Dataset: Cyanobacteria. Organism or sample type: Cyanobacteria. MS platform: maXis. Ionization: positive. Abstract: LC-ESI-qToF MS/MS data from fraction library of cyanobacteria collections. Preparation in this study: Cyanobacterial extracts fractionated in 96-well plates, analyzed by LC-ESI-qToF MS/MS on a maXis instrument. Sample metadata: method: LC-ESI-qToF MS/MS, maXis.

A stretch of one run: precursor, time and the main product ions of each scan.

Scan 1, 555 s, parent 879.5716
strong (>30%): 879.564 414.225
medium (5-30%): 415.227 527.310 186.090 396.210 223.133
weak (<5%): 187.033 877.471 528.320 485.394 230.143 397.210 229.133 518.323 720.707 226.961 264.978 863.433 399.057 190.132 522.563 608.458 612.047 346.225 362.919 876.529 124.120 165.021 403.230 571.327 839.520 146.067 242.923 268.097 807.534

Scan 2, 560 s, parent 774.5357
strong (>30%): 653.388 469.276 733.453 693.421
medium (5-30%): 541.297 301.093 761.478 285.244 447.295 551.289 561.456 473.326 425.174 562.459 651.404 519.384 288.928 612.384 729.353 559.348 734.452 351.262 409.274 349.245 704.438 259.207 269.197 552.273 553.380 772.509 691.440 544.425 115.043 563.463 693.248 560.448

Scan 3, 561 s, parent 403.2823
strong (>30%): 403.283
medium (5-30%): 343.261 401.744 356.259 341.246 283.121 354.799 275.195
weak (<5%): 271.225 366.050 109.100 226.960 229.037 200.949 323.241 324.240 400.419 121.076 160.979 271.200 105.068 144.104 200.244 270.122 320.225 353.208 385.257 301.217 344.267 357.188 362.298 224.062 401.217 401.257

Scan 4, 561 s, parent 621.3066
strong (>30%): 535.272 621.308
medium (5-30%): 536.281 592.266 280.836 400.925 605.276 447.211 434.212 591.263 418.882 82.901 618.390 247.095 346.208 381.214 490.266 534.268 267.235 292.920 518.254 522.608 585.539 283.139 295.199 341.359 580.177 531.267 547.271 553.321 617.872 321.236 374.933 523.361 561.322 396.478

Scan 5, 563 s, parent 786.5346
strong (>30%): 786.534 610.500
medium (5-30%): 653.513 611.503 271.209 373.209 412.159 544.299 652.516 240.912 582.854 647.853 215.156 135.003 380.064 781.520 391.213 509.396 248.200 784.519 382.271 398.283 487.327 613.526 655.773 308.119 431.177 782.566 282.282 332.225 368.270 393.058 737.452 208.948 464.239 515.889

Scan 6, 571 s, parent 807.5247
strong (>30%): 807.522
medium (5-30%): 497.305 805.508
weak (<5%): 333.204 551.280 804.493 499.315 498.311 552.289 760.469 719.433 476.340 285.249 226.957 759.456 680.402 495.303 794.435 643.750 366.183 645.477 581.197 216.966 252.889 587.470 135.047 801.952 269.167 672.905 679.404 710.456 646.191 774.517 802.499 414.943 563.477

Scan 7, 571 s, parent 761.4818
strong (>30%): 761.476
medium (5-30%): 315.191 469.276 470.280 161.097 759.625 288.920 533.270 653.359 412.256 309.164 349.235 407.317 276.199 523.670 747.472 664.460 645.312 736.311 228.925 389.200 534.279 758.054 237.109 555.855 566.893 603.494 317.757 424.906 554.847 758.495 397.239 474.153 628.886 407.261 730.469

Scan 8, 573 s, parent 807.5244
strong (>30%): 807.525
medium (5-30%): 805.504 497.309 803.489
weak (<5%): 551.284 333.203 226.955 498.312 313.275 803.546 804.495 499.317 709.437 333.245 552.276 392.257 679.396 390.249 196.134 645.478 460.233 373.231 158.963 650.423 805.615 320.858 204.118 221.119 297.151 696.436 189.088 227.951 239.235 332.185 497.177 335.232

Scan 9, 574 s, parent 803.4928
strong (>30%): 497.310 803.486 226.953 331.187 551.280 239.231
medium (5-30%): 623.389 439.360 313.281 333.207 465.371 547.260 469.282 285.247 275.201 680.398 185.045 530.817 445.383 800.544 475.328 758.267 559.465 670.857 219.108 363.936 484.300 505.259 695.422 349.273 397.100 421.332 424.890 801.558 187.110 353.963

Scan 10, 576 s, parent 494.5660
strong (>30%): 494.566
medium (5-30%): 226.950 288.922 477.331 492.548 492.373 457.368 314.311 423.336 235.121 421.140 164.107 444.707 447.347 294.942 455.783 361.136
weak (<5%): 294.218 369.267 453.335 491.377 242.284 188.083 447.296 383.115 397.794 491.314 97.098 187.055 220.932 342.894 434.949 456.264 208.885 290.923 479.838

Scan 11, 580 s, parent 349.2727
strong (>30%): 349.273
weak (<5%): 158.897 261.063 266.906 160.131 229.187 182.086 249.182 130.109 155.080 237.047 308.230

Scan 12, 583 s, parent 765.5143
strong (>30%): 765.510
medium (5-30%): 469.277 763.480 634.879 537.295 761.489 648.027 494.561 762.608 220.938 145.047
weak (<5%): 313.263 285.244 538.292 754.117 179.183 307.046 747.497 430.922 226.956 686.413 259.127 342.215 351.175 498.904 277.188 621.470 341.200 216.927 390.232 761.612 288.910 470.274 474.395 535.309 309.201

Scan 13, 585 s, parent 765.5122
strong (>30%): 765.511
medium (5-30%): 469.279 763.503 498.895 226.950 634.874 729.027 603.471 313.993 740.306 760.525 737.536 762.493 356.972 470.280 707.914 585.457 571.512 504.860 734.480 285.239 327.241 507.413 171.101 177.130 435.297 521.408 554.982 627.867 213.084 566.869 699.326 731.468 763.399
weak (<5%): 303.059 354.839

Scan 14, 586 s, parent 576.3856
strong (>30%): 576.383
medium (5-30%): 442.871 566.883 248.175 321.878 574.409 257.187 529.396 333.166 371.159 424.311 565.392 573.892 507.807 111.126 247.736 280.206 177.112 306.893 380.269 512.819 566.225 158.960 574.350 504.860 566.390 573.493 249.141 285.240 329.755 208.135 248.084 459.359 573.331 361.234 550.668

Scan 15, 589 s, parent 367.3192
strong (>30%): 367.319
medium (5-30%): 365.270
weak (<5%): 365.137 281.303 352.774 211.829 100.076 260.061 301.216 291.239 137.057 349.232 326.310 328.193 285.131 260.861 266.165 220.933 315.109 329.239 184.887 365.209

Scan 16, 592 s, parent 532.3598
strong (>30%): 532.359
medium (5-30%): 226.951 529.366 521.366 530.369 471.803 144.075
weak (<5%): 395.222 298.679 362.920 282.352 529.822 296.804 529.884 117.093 146.091 335.224 395.721 99.042 523.369 488.389 223.035 329.243 389.231 518.445 330.233 491.354 529.319 530.513 158.960 221.139 298.164 522.375 529.465 358.271 487.815

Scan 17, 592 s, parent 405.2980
strong (>30%): 405.294
medium (5-30%): 343.258 345.284 329.240 343.229
weak (<5%): 403.358 229.196 346.289 394.882 402.308 279.230 149.089 324.224 341.247

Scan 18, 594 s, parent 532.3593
strong (>30%): 532.357
medium (5-30%): 530.378 205.005 433.336 465.219 264.929 529.800 329.233 529.309 337.801 521.879 226.954 492.161 529.893 363.795 381.403 394.348 495.186 431.329 448.876 129.053 175.205 343.259 529.362 530.515

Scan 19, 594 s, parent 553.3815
strong (>30%): 553.383
medium (5-30%): 551.330 550.627 551.629 515.305 519.833 333.242 550.911 173.086 509.454 203.112 551.818 160.953 280.256 515.360 466.329 279.137 330.254 207.094 217.200 289.997 345.145 320.216 402.891 420.875 545.692 550.579 439.915 237.081 369.029

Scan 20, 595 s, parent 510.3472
strong (>30%): 510.344 508.580
medium (5-30%): 226.951 156.060 500.345 143.949 507.345 257.184 270.321 499.342 507.807 282.315 329.250 374.728 288.924 128.956 395.230 508.385 177.107 508.157 226.223 251.118
weak (<5%): 397.225 507.865 508.333

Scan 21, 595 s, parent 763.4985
strong (>30%): 763.496 469.279
medium (5-30%): 535.289 317.205 405.295 226.957 313.275 465.255 604.464 522.590 578.446 158.969 162.099 257.177 362.924 375.106 390.261 602.434 105.078 147.077 361.226 479.136 761.229 190.042 759.045 127.044 349.202 498.388 760.534 291.884 382.286 439.306 729.469 211.201 225.159 236.092

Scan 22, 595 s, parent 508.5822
strong (>30%): 508.583 226.954
medium (5-30%): 506.562 306.900 499.873 336.252 478.862 492.552 347.222 293.045 242.291 363.355 367.261 301.176 184.887 493.564 329.233 373.212 371.177 375.202 213.152

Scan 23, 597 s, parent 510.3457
strong (>30%): 510.343 508.585
medium (5-30%): 507.317 395.740 507.889 373.206 314.858 508.232 359.277 151.040 499.860 284.301 441.222 253.875 336.175 366.651 438.317 403.738 490.529 350.225 507.363 508.329 246.085 351.116 373.146 462.174 492.554 308.897 369.098 500.857 442.860

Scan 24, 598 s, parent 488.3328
strong (>30%): 488.331
medium (5-30%): 196.109 477.339 315.158 254.120 319.128 289.168 226.951 288.931 447.250 485.780 440.901 420.899 461.251 351.196 227.116 284.822 485.215 486.363 325.247 317.172 423.361 477.849 485.327 486.472

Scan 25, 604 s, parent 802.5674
strong (>30%): 497.309 569.328 313.273 583.338 373.111 669.408 301.089 800.546 625.385 680.447 721.443 789.513
medium (5-30%): 181.049 333.198 513.266 201.045 697.439 527.277 679.442 302.090 185.044 712.490 457.205 709.462 790.526 259.208 672.400 226.951 385.179 597.360 555.306 640.418 317.085 314.277 265.141 385.725

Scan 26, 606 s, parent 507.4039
strong (>30%): 507.406 164.102 499.362 504.315 271.090 240.177 295.131 360.161 226.957 340.029 232.984 263.132 314.830 439.135 505.474 392.245 504.821 410.492 270.318 372.179 184.884 201.025 251.162 406.402
medium (5-30%): 306.942 492.549 200.957 358.772 466.179 466.364 451.236 504.378 505.435 371.157

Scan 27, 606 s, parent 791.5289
strong (>30%): 791.528
medium (5-30%): 497.309 535.292 536.292 314.280 547.428 341.256 317.207 443.223 202.999 389.263 145.109 612.506 227.047 355.268 374.790 391.241 730.427 226.958 613.481 522.587 259.115 548.472 320.883 384.265 749.492 788.554 441.248 495.293 754.360 121.106 313.204 537.362 555.335 159.111 499.260

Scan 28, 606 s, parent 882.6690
strong (>30%): 882.670
medium (5-30%): 226.950 414.224 415.155 427.247 184.984 246.960 501.406 288.921 585.220 640.680 318.119 641.699 749.355 214.973 335.090 472.893 387.213 862.903 238.143 373.162 821.451 229.115 642.681 811.635 878.557 382.364 430.908 506.252 668.262 823.562 765.249 799.396 165.131 547.270 606.404

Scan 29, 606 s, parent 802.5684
strong (>30%): 569.329 497.309 625.393 679.443 680.446 583.348 373.112 800.550
medium (5-30%): 611.374 721.448 313.273 201.036 789.505 371.170 443.192 315.106 301.088 429.170 441.211 499.250 570.328 761.487 239.229 639.414 185.040 314.277 498.317 709.450 665.418 683.425 425.222 697.457 241.066 513.307 609.357 720.473

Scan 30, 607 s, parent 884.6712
strong (>30%): 884.671 882.664
medium (5-30%): 641.668 226.955 640.682 306.109 214.971 291.185 415.227 403.247 656.395 540.896 678.979 224.995 499.309 609.171 285.247 609.780 833.547 184.068 271.087 881.583 237.029 276.011 626.080 881.741 261.221 346.237 729.216 747.129 443.227 485.255 517.165 163.959 185.006 456.251

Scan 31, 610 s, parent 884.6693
strong (>30%): 495.298 884.666 494.563 882.663
medium (5-30%): 413.264 496.303 495.563 216.967 495.600 641.670 414.272 226.951 415.275 640.676 410.469 517.765 841.442 749.790 357.340 497.301 313.281 393.834 744.427 415.314 547.362 165.087 350.225 438.838 301.131 816.556 294.949 431.279 794.416 411.499 414.221 416.310

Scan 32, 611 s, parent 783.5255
strong (>30%): 783.523 301.089
medium (5-30%): 541.297 469.271 385.188 313.276 373.112 611.372 569.325 781.506 133.102 583.337 243.087 175.150 349.238 414.272 393.300 765.510 780.570 156.040 571.332 224.136 335.198 257.078 329.113 556.488 513.266 143.074 185.038 194.127 552.880 641.409 646.831 181.053 205.014 479.328

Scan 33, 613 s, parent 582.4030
strong (>30%): 582.402
medium (5-30%): 439.152 572.427
weak (<5%): 254.282 215.132 306.911 446.182 579.618 243.951 451.367 571.901 105.066 379.920 244.931 561.359 279.181 252.868 212.130 312.881 413.263 296.332 416.222 193.014 442.880 448.881 579.379 446.870

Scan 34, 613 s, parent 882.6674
strong (>30%): 882.669 451.376 452.377
medium (5-30%): 413.261 494.567 244.997 640.669 136.050 495.301 158.964 835.582 242.921 260.890 880.650 216.969 584.200 639.054 779.459 453.399 786.546 214.979 576.448 853.453 858.868 212.174 411.295 453.340 455.308 561.293 812.305 74.094 306.898 469.179 687.719 308.901 417.225

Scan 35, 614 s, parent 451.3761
strong (>30%): 451.377
medium (5-30%): 413.263 321.243
weak (<5%): 229.232 155.110 259.026 370.116 149.131 242.924 318.872 88.086 338.387 400.466 185.889 384.441 227.957 270.976 279.244 370.971 348.767 414.340 338.285 168.075 344.270 370.817 402.268 391.170

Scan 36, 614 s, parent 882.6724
strong (>30%): 882.674 640.677
medium (5-30%): 451.371 528.321 641.696 641.663 226.954 430.910 879.485 587.254 368.449 245.012 443.890 452.383 158.965 533.397 828.304 252.868 416.226 411.344 484.120 495.287 495.570 464.955 880.589 472.928 497.306 193.091 374.236 442.880 447.907 203.144 216.968 336.936 339.186 402.863

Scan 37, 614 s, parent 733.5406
strong (>30%): 733.543
medium (5-30%): 226.955 731.717 494.564 730.692 406.085 578.835 329.239 404.087 731.422 264.927 290.923 582.379 474.886 559.860 279.181 592.813 454.120 600.415 314.131 382.216 384.992 400.251 550.749 288.917 457.272 704.093 362.921 730.743 430.913 730.805

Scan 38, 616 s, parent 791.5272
strong (>30%): 791.528 789.513
medium (5-30%): 497.306 535.292 226.951 303.881 498.312 273.191 388.855 629.480 787.534 495.558 756.536 789.811 137.129 229.139 170.109 362.943 554.842 243.939 472.261 683.430 759.522 246.085 322.857 522.614 315.105 315.192 316.187 447.919 522.818 252.881 631.499 728.464 183.030 158.964

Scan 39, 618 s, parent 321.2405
strong (>30%): 321.241
medium (5-30%): 184.887 279.227 185.893 319.190 164.038 109.100 151.113 280.229 264.166 245.118 265.215 280.873
weak (<5%): 187.150 191.146 252.879 279.190 319.148

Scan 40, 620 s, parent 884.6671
strong (>30%): 884.667 882.670
medium (5-30%): 226.951 640.674 494.571 135.051 182.785 243.006 676.891 284.909 430.918 819.342 230.932 189.006 338.918 749.116 516.269 641.684 412.903 214.969 641.153 830.430 881.614 360.799 362.928 719.512 200.965 336.910 883.130 532.308 651.311
weak (<5%): 244.997 294.943 311.214 453.827 616.432
